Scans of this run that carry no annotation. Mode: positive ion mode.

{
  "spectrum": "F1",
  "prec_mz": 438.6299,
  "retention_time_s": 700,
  "mass": [155.1816, 191.0358, 197.2259, 197.9698, 217.0999, 238.0904, 240.0901, 243.2015, 268.2986, 273.2751, 279.1576, 296.1837, 298.3105, 304.9727, 309.1599, 339.2368, 361.2097, 367.1938, 377.2274, 391.0114, 391.2829, 413.2971, 436.2291, 436.2709, 436.3837],
  "abundance": [883, 749, 999, 633, 783, 783, 749, 716, 683, 599, 816, 583, 583, 649, 599, 883, 683, 633, 683, 683, 733, 716, 633, 616, 516]
}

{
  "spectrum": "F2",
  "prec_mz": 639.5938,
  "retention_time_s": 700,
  "mass": [149.1298, 152.1185, 156.0776, 165.0903, 185.1069, 200.1003, 220.0945, 233.1156, 257.0964, 265.9572, 275.1101, 283.2647, 287.1490, 291.2226, 333.1119, 347.1651, 385.1909, 415.1881, 427.2215, 439.2932, 569.3154, 575.5180, 577.3692, 581.5311, 594.6257, 597.5062, 603.8552, 622.4280],
  "abundance": [647, 563, 802, 577, 577, 844, 563, 591, 675, 577, 563, 718, 563, 548, 563, 985, 647, 633, 745, 619, 999, 689, 731, 633, 915, 633, 745, 661]
}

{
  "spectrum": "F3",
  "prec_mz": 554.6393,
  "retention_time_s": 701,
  "mass": [111.1207, 122.0966, 139.0714, 170.0507, 246.1112, 252.2634, 253.2678, 254.2110, 264.2690, 265.2701, 268.8105, 272.2226, 278.2830, 279.2867, 282.2760, 296.2855, 300.2883, 503.3570, 510.3177, 519.8318, 534.5178, 535.5333, 536.4585, 537.4586, 551.3555, 551.6343, 552.3561, 552.6058],
  "abundance": [170, 161, 170, 170, 161, 236, 233, 190, 246, 170, 180, 285, 527, 318, 609, 302, 518, 170, 190, 187, 953, 262, 550, 501, 999, 596, 629, 462]
}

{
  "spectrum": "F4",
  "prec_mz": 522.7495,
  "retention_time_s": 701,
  "mass": [247.1830, 249.9182, 250.8848, 265.1661, 265.2471, 270.3140, 272.3204, 300.1966, 319.1110, 320.8654, 391.1609, 407.2722, 423.1599, 437.2331, 456.8291, 465.4768, 481.5123, 483.3474, 483.3914, 484.3470, 490.3101, 495.9123, 507.4318, 519.3173, 519.4191, 520.5723, 520.8302, 521.2072],
  "abundance": [476, 401, 383, 364, 345, 345, 392, 430, 411, 411, 532, 336, 355, 383, 383, 392, 364, 821, 364, 513, 355, 513, 411, 448, 355, 999, 383, 495]
}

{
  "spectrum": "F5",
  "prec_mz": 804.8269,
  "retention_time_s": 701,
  "mass": [226.9466, 270.9808, 287.1692, 308.2755, 322.2499, 340.2817, 341.2814, 396.2632, 453.3402, 466.3744, 468.3529, 522.4078, 523.4129, 523.4788, 564.4578, 582.4543, 583.4904, 594.4686, 609.5105, 621.4853, 634.4948, 718.6005, 719.6041, 736.6021, 737.6082, 738.6153, 758.5888, 759.5833],
  "abundance": [65, 56, 94, 57, 61, 907, 255, 76, 76, 59, 62, 83, 71, 63, 119, 87, 62, 164, 55, 72, 74, 163, 53, 999, 522, 163, 243, 175]
}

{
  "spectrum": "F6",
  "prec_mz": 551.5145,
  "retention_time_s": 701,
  "mass": [95.0918, 156.0801, 178.1224, 191.1871, 200.9652, 242.2839, 252.2674, 264.2670, 265.9589, 266.2623, 270.2742, 278.2868, 282.2765, 283.3351, 288.1444, 300.2840, 301.3008, 393.2256, 417.1933, 481.2630, 482.2655, 484.3368, 518.4591, 534.5232, 535.5254, 536.4613, 548.4397, 549.3287],
  "abundance": [234, 250, 250, 244, 234, 224, 526, 437, 224, 375, 255, 635, 973, 229, 224, 500, 234, 281, 317, 999, 239, 271, 406, 770, 494, 853, 271, 338]
}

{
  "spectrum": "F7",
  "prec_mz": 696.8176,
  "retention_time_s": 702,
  "mass": [107.0871, 135.1168, 156.1447, 184.0743, 227.0317, 257.0996, 264.2666, 272.1185, 282.2740, 283.2781, 300.2828, 309.2773, 311.3327, 327.0069, 343.2236, 376.2811, 443.3517, 506.3567, 554.4796, 568.4929, 569.4919, 582.4951, 609.7365, 669.6224, 678.5989, 679.6012, 693.4719, 694.6022],
  "abundance": [338, 431, 424, 338, 331, 345, 381, 352, 934, 676, 589, 367, 395, 352, 395, 402, 331, 453, 740, 525, 424, 474, 431, 331, 999, 460, 568, 575]
}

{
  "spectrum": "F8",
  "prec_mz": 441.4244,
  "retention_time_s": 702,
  "mass": [183.0713, 186.2237, 197.1112, 199.0742, 232.0867, 237.1027, 240.1351, 249.0977, 263.1610, 293.2495, 303.1406, 308.9148, 324.3353, 351.2024, 363.2884, 371.1501, 383.2211, 399.2501, 399.3684, 400.2932, 404.7621, 434.8961, 438.2327, 438.4992, 439.2397, 439.2815, 439.5026, 439.7308],
  "abundance": [59, 68, 60, 77, 57, 63, 57, 59, 59, 77, 85, 62, 65, 65, 65, 72, 68, 68, 77, 66, 99, 66, 153, 999, 150, 118, 637, 72]
}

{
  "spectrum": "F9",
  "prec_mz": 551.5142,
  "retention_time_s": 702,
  "mass": [139.0725, 142.9340, 149.0762, 163.9622, 243.9372, 254.2774, 264.2679, 278.2811, 282.2802, 308.1428, 314.1754, 319.1356, 351.1465, 430.3853, 454.9723, 464.5145, 465.2304, 481.2564, 482.2736, 484.3586, 503.2450, 519.4413, 534.5211, 535.5215, 547.9082, 548.3539, 549.3441, 549.4695],
  "abundance": [315, 315, 287, 281, 294, 404, 452, 274, 589, 342, 301, 281, 294, 281, 356, 349, 287, 452, 301, 342, 369, 322, 999, 383, 397, 465, 281, 287]
}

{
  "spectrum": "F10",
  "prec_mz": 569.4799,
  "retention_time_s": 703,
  "mass": [121.0960, 122.0965, 129.0294, 151.0504, 159.0645, 168.1437, 177.1014, 221.1404, 226.9498, 228.2412, 268.2983, 282.2775, 287.1386, 301.1037, 312.2995, 313.2697, 329.0895, 362.9219, 398.2559, 430.9136, 464.5337, 552.6221, 553.3847, 554.4726, 555.5398, 566.6267, 566.8422, 567.6183],
  "abundance": [495, 398, 442, 362, 318, 407, 327, 345, 910, 389, 362, 636, 327, 318, 486, 415, 398, 663, 398, 743, 787, 389, 380, 999, 407, 619, 460, 380]
}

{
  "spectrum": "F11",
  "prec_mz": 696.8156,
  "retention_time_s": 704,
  "mass": [123.1146, 149.1360, 250.1861, 264.2675, 265.2530, 267.2149, 269.2253, 269.7185, 282.2783, 283.2814, 300.2894, 355.2192, 380.1978, 428.4156, 536.4663, 544.3943, 554.4766, 555.4791, 555.5374, 611.5516, 648.3616, 664.9619, 673.4543, 678.6025, 679.6022, 693.4705, 694.4724, 694.5888],
  "abundance": [77, 103, 77, 140, 181, 84, 75, 101, 493, 192, 204, 79, 82, 79, 168, 77, 999, 347, 84, 80, 77, 91, 120, 178, 82, 168, 169, 139]
}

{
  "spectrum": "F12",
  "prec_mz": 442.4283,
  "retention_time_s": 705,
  "mass": [172.0311, 199.0718, 217.1002, 233.8699, 243.2980, 251.1373, 253.1910, 399.2493, 400.2207, 403.2035, 439.2341, 439.5048, 440.5049],
  "abundance": [547, 524, 595, 559, 476, 583, 773, 416, 452, 416, 404, 999, 832]
}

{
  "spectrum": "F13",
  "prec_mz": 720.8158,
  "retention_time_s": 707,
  "mass": [135.1145, 197.1154, 226.9492, 235.0867, 243.1255, 261.1366, 265.9590, 271.2348, 378.3165, 381.2750, 409.2567, 420.8982, 430.9019, 508.9555, 561.3929, 583.0665, 586.4728, 642.5113, 654.4176, 657.3454, 683.4246, 684.4795, 716.5312, 717.5511, 718.5327, 718.5948, 718.8146, 720.8135],
  "abundance": [116, 129, 187, 141, 106, 126, 164, 111, 111, 139, 111, 113, 209, 106, 116, 119, 134, 113, 121, 116, 108, 124, 126, 113, 177, 305, 999, 134]
}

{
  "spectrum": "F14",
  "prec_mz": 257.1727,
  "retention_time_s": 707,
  "mass": [147.9958, 214.1242],
  "abundance": [999, 787]
}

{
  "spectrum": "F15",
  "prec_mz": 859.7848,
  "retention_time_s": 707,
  "mass": [150.1286, 165.0888, 181.1234, 216.9195, 217.1042, 227.0001, 229.1877, 243.9401, 257.2225, 346.1819, 354.0407, 415.1219, 420.3392, 441.3043, 459.3189, 463.3573, 528.3160, 581.3046, 586.4810, 606.4580, 607.8945, 620.9537, 690.8448, 720.6031, 726.2142, 778.4156, 855.6795, 857.5293],
  "abundance": [468, 530, 567, 974, 481, 530, 616, 715, 481, 616, 506, 542, 654, 900, 506, 542, 542, 530, 555, 468, 493, 518, 518, 567, 481, 481, 580, 999]
}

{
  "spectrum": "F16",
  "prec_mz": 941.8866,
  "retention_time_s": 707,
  "mass": [158.9588, 164.9201, 226.9512, 227.9484, 260.9470, 265.9580, 332.2250, 363.2645, 379.9048, 493.5435, 494.5650, 522.5881, 523.6017, 606.4691, 634.8671, 723.5465, 737.6117, 771.4843, 771.8846, 794.8381, 795.0850, 879.4811, 894.5535, 906.2935, 928.6213, 938.8778, 939.6064, 939.8569],
  "abundance": [245, 205, 999, 210, 205, 260, 230, 215, 235, 215, 285, 305, 210, 260, 459, 215, 230, 325, 245, 265, 215, 235, 260, 245, 220, 365, 409, 270]
}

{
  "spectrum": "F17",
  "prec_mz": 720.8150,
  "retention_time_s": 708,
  "mass": [158.9606, 182.1562, 191.1750, 226.9508, 279.0934, 343.2127, 375.2855, 383.2091, 423.3354, 430.9199, 441.2904, 444.8439, 457.2796, 504.4377, 514.8807, 515.8745, 520.4033, 566.8853, 583.9231, 650.4413, 655.6105, 684.4288, 698.8284, 705.4977, 718.4225, 718.4764, 718.6086, 718.8103],
  "abundance": [217, 255, 163, 360, 171, 184, 159, 188, 171, 213, 175, 159, 159, 209, 188, 188, 192, 238, 175, 410, 163, 209, 175, 167, 188, 213, 247, 999]
}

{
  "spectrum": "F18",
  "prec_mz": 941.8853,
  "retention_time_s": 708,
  "mass": [158.9666, 226.9503, 228.2013, 242.9274, 265.9610, 325.1916, 329.3813, 345.3908, 348.2699, 387.2508, 401.9366, 415.2241, 494.5791, 498.9001, 522.6009, 530.3358, 537.9183, 541.3339, 629.4445, 645.0367, 646.5941, 675.4845, 677.4302, 758.5919, 894.5810, 904.1403, 939.5891, 939.8615],
  "abundance": [323, 999, 317, 280, 268, 292, 329, 286, 244, 310, 244, 244, 298, 384, 822, 274, 341, 304, 268, 268, 292, 286, 304, 256, 359, 250, 365, 317]
}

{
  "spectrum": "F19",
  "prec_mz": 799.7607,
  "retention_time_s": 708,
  "mass": [109.1028, 158.9661, 185.0408, 226.9512, 280.2680, 299.1074, 314.2806, 354.2998, 362.9230, 387.2312, 388.8892, 392.2432, 430.9231, 441.2841, 457.3137, 497.3071, 498.3140, 543.2927, 594.5179, 606.4623, 607.4734, 729.4739, 736.5958, 759.6085, 796.5774, 797.5264, 797.8323, 797.9167],
  "abundance": [397, 635, 675, 701, 304, 311, 351, 311, 609, 384, 324, 291, 628, 318, 291, 999, 602, 364, 404, 734, 318, 370, 628, 318, 344, 304, 324, 298]
}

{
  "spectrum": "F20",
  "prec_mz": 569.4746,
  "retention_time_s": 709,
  "mass": [150.0192, 150.1313, 158.9605, 173.0777, 201.1080, 226.9522, 264.2717, 265.2656, 282.2711, 282.3102, 283.1633, 288.1131, 313.1846, 313.2797, 362.9243, 368.9566, 399.2727, 430.9133, 431.9757, 464.5228, 476.9561, 481.1540, 498.8940, 522.5605, 554.5158, 566.6176, 567.2785, 567.3287],
  "abundance": [269, 311, 957, 239, 251, 999, 395, 251, 287, 245, 377, 293, 251, 257, 802, 251, 281, 479, 245, 239, 293, 269, 347, 467, 311, 245, 419, 269]
}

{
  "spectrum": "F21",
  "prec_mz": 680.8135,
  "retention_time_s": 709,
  "mass": [153.1645, 226.9556, 245.0594, 247.2039, 264.2782, 271.1010, 282.2835, 283.2819, 300.3129, 301.2929, 304.2391, 483.2818, 509.2235, 613.3332, 614.3363, 615.3306, 646.5890, 649.4405, 655.6768, 663.5951, 677.3756, 677.4127, 677.4503, 677.5075, 677.9326, 678.4702, 678.5448, 678.8447],
  "abundance": [370, 612, 379, 354, 370, 370, 556, 346, 346, 370, 580, 370, 354, 999, 483, 411, 395, 346, 370, 628, 459, 540, 500, 540, 379, 475, 338, 467]
}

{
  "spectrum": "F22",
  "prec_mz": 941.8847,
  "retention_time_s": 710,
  "mass": [141.0345, 225.0511, 226.9502, 231.0844, 257.1440, 294.9238, 325.1891, 326.0580, 362.9298, 376.1313, 381.2097, 427.8683, 430.9053, 460.3752, 494.5588, 504.2516, 522.5935, 524.4615, 541.3282, 542.3298, 543.3481, 567.8953, 595.4966, 607.5690, 695.5001, 702.8544, 708.5791, 938.8157],
  "abundance": [270, 241, 999, 241, 241, 253, 259, 253, 235, 329, 323, 270, 388, 241, 306, 282, 582, 235, 435, 429, 235, 317, 253, 253, 241, 406, 241, 359]
}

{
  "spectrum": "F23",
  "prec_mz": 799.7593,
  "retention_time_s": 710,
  "mass": [97.0312, 147.1096, 150.1245, 201.1228, 211.1602, 226.9481, 227.1752, 252.1593, 257.0707, 349.6983, 361.2367, 362.9137, 381.2498, 459.8033, 496.3036, 497.3036, 498.3101, 498.9034, 543.2028, 543.2881, 595.5015, 601.5275, 629.5339, 729.4689, 736.5898, 744.5515, 795.5315, 797.5259],
  "abundance": [196, 210, 219, 219, 339, 999, 241, 223, 241, 214, 401, 196, 219, 210, 344, 348, 205, 495, 201, 598, 192, 205, 214, 259, 192, 228, 286, 361]
}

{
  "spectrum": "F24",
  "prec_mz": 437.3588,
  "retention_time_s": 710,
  "mass": [167.0280, 184.8837, 236.9862, 320.8622, 350.1896, 375.2636, 394.3969, 395.4055, 399.2541, 416.9747, 422.2771, 434.2806, 435.1934, 437.3531],
  "abundance": [547, 506, 547, 479, 493, 574, 999, 479, 479, 574, 602, 931, 602, 493]
}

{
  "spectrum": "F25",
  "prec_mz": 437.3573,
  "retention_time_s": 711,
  "mass": [149.0226, 218.9126, 231.0639, 282.8336, 300.9657, 305.1613, 306.1491, 321.3016, 329.1306, 367.1152, 394.9810, 395.4280, 402.2544, 434.2892, 435.2242, 435.3012],
  "abundance": [608, 594, 507, 652, 594, 579, 594, 565, 522, 522, 782, 522, 507, 999, 391, 579]
}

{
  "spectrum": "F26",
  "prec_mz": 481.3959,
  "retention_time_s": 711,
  "mass": [149.0226, 226.9499, 254.2972, 256.2532, 262.1364, 275.1636, 303.1972, 304.9736, 323.1123, 343.0378, 351.1667, 371.2056, 375.1914, 375.4265, 380.4277, 417.2622, 441.2922, 442.2963, 443.3198, 447.2838, 450.2596, 454.7204, 465.5221, 478.2340, 479.2524, 479.2848, 479.4041],
  "abundance": [250, 255, 227, 261, 255, 233, 204, 233, 301, 290, 301, 199, 272, 346, 284, 272, 999, 380, 193, 238, 227, 301, 272, 159, 227, 426, 272]
}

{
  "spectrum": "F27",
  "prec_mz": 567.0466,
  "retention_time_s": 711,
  "mass": [90.9826, 129.9892, 158.9643, 192.1209, 226.9502, 227.9520, 254.2845, 283.3224, 300.3009, 319.1298, 362.9253, 364.9341, 366.0105, 377.1981, 430.9093, 466.5444, 483.1797, 483.5428, 507.5602, 519.4386, 522.5622, 523.5624, 551.5506, 563.6153, 564.4937, 565.3605, 565.4593, 565.5168],
  "abundance": [171, 120, 285, 179, 999, 151, 120, 122, 142, 171, 695, 125, 145, 140, 384, 122, 125, 122, 122, 125, 253, 134, 128, 122, 179, 290, 145, 131]
}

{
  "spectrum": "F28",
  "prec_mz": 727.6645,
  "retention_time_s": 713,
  "mass": [133.0949, 185.8873, 217.1147, 218.9185, 226.9550, 243.0933, 243.1739, 254.1385, 258.2530, 301.2187, 309.2133, 311.1826, 411.1579, 420.9056, 523.4473, 533.3627, 590.9236, 594.9594, 627.4157, 645.2881, 658.3757, 685.4380, 686.4347, 693.4780, 723.4755, 724.5238, 725.4492, 725.7429],
  "abundance": [290, 264, 303, 258, 484, 322, 284, 303, 284, 322, 277, 380, 348, 451, 264, 271, 264, 284, 322, 258, 284, 999, 426, 342, 316, 393, 374, 419]
}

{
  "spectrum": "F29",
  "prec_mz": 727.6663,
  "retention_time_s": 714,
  "mass": [117.0771, 133.0997, 135.0025, 136.1144, 175.1321, 203.1065, 231.2004, 252.8794, 307.1606, 349.1830, 352.9108, 371.1833, 421.2576, 430.9117, 456.8494, 480.1415, 503.2403, 547.0563, 627.6164, 641.2424, 684.6373, 685.4339, 686.4471, 700.8025, 711.6416, 721.2542, 725.0530, 725.7170],
  "abundance": [400, 363, 436, 345, 372, 427, 400, 363, 381, 463, 363, 436, 400, 590, 363, 463, 418, 445, 372, 372, 381, 999, 354, 381, 400, 363, 500, 363]
}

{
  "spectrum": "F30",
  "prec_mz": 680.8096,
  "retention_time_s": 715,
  "mass": [171.0612, 215.0964, 226.9505, 253.2701, 264.2724, 265.2516, 266.2480, 280.2229, 281.3364, 282.2781, 283.2750, 300.2860, 301.3049, 304.2754, 320.8736, 357.2589, 411.1698, 447.9066, 450.2593, 498.9055, 613.3380, 644.5999, 662.6059, 663.6224, 677.4058, 677.4676, 678.4796, 678.5374],
  "abundance": [196, 184, 385, 262, 196, 463, 201, 196, 237, 999, 295, 504, 188, 225, 192, 184, 184, 213, 192, 201, 291, 192, 933, 598, 205, 385, 258, 246]
}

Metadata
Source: Cyanobacteria
MS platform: maXis
Preparation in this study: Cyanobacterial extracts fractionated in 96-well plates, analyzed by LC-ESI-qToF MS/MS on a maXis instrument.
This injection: method: LC-ESI-qToF MS/MS, maXis
Study: Cyanobacteria
